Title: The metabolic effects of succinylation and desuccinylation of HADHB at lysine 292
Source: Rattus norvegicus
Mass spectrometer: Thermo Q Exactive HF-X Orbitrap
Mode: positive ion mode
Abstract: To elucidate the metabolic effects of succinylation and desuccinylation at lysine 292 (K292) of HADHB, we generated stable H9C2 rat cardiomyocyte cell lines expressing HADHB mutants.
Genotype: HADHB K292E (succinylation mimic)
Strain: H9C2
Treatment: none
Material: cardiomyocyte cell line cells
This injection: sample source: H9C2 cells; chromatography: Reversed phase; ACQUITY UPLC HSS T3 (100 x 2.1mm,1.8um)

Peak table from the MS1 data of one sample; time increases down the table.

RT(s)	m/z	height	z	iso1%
207	112.0762	1.1e6	-	-
207	576.3035	1.1e6	-	-
207	241.1084	1.1e6	-	-
207	514.2898	3.5e6	3	79
207	671.8428	2.4e6	-	-
207	671.5920	2.2e6	2	42
207	472.0300	1.5e6	2	44
207	414.2106	1.3e6	-	-
207	599.9298	1.3e6	3	101
207	586.9949	1.0e6	-	-
207	268.4517	9.6e5	-	-
207	586.8115	9.6e5	-	-
207	597.3118	9.4e5	-	-
208	80.0500	9.5e6	-	-
208	407.2015	8.9e6	2	52
208	692.3638	1.9e6	-	-
208	643.3125	1.8e6	-	-
208	354.7050	1.5e6	2	46
208	486.4282	1.5e6	3	49
208	239.1254	1.3e6	-	-
208	837.7432	1.3e6	3	154
208	486.5970	1.3e6	-	-
208	437.2383	1.2e6	-	-
208	606.9792	9.8e5	-	-
208	177.1120	9.0e5	-	-
209	529.2888	8.4e6	2	57
209	500.2767	2.5e6	3	73
209	366.2033	2.0e6	-	-
209	332.2181	1.7e6	-	-
209	350.2079	1.3e6	-	-
209	464.2069	1.3e6	-	-
209	199.1327	1.2e6	-	-
209	269.1356	1.2e6	-	-
209	692.1968	1.1e6	-	-
209	826.5776	1.1e6	-	-
209	630.8330	9.8e5	-	-
210	395.4735	9.1e6	-	-
210	683.7202	4.8e6	3	100
210	387.1429	2.9e6	-	-
210	395.9760	2.1e6	-	-
210	526.6297	1.8e6	3	107
210	558.4535	1.6e6	-	-
210	826.3733	1.4e6	-	-
210	588.8082	1.2e6	-	-
210	651.5291	1.1e6	-	-
210	104.0306	9.9e5	-	-
210	149.1177	9.0e5	-	-
210	521.7933	8.7e5	2	85
210	423.2320	5.4e6	3	54
210	468.2655	2.7e6	2	44
210	441.0900	2.6e6	-	-
210	586.3129	2.2e6	-	-
210	423.7388	1.8e6	-	-
210	566.3185	1.5e6	-	-
210	569.3151	1.4e6	-	-
210	586.4683	1.3e6	-	-
210	703.5623	1.2e6	-	-
210	650.1541	1.2e6	-	-
210	317.3621	1.1e6	-	-
211	533.3049	8.2e6	3	114
211	564.3589	7.6e6	1	26
211	726.4338	3.5e6	2	68
211	632.5453	2.1e6	-	-
211	632.3445	1.6e6	-	-
211	865.4754	1.6e6	2	65
211	675.9643	1.4e6	-	-
211	290.1427	1.4e6	-	-
211	602.2975	1.2e6	-	-
211	547.3315	1.0e6	-	-
211	643.4790	1.0e6	-	-
212	640.3280	3.6e6	2	76
212	632.7439	1.5e6	-	-
212	708.4074	1.5e6	2	82
212	580.3034	1.4e6	-	-
213	583.3028	4.9e6	2	45
213	525.6144	3.6e6	3	55
213	583.0524	3.5e6	2	89
213	160.0429	3.5e6	-	-
213	375.0995	2.7e6	-	-
213	558.0572	2.3e6	-	-
213	604.3206	2.1e6	-	-
213	557.8106	2.1e6	2	110
213	552.2507	1.4e6	-	-
213	638.8258	1.1e6	-	-
213	651.3570	1.1e6	-	-
213	726.7162	9.9e5	-	-
213	604.8097	4.4e6	2	71
213	549.8076	3.0e6	2	89
213	673.3595	1.7e6	-	-
213	740.4330	1.7e6	2	132
213	505.2543	1.6e6	-	-
213	586.1501	1.6e6	-	-
213	335.1063	1.4e6	-	-
213	673.5555	8.7e5	-	-
214	705.8719	4.2e6	-	-
214	316.2238	3.0e6	-	-
214	359.1342	2.1e6	-	-
214	505.5069	1.5e6	-	-
214	439.6363	1.4e6	-	-
214	402.9128	1.4e6	3	90
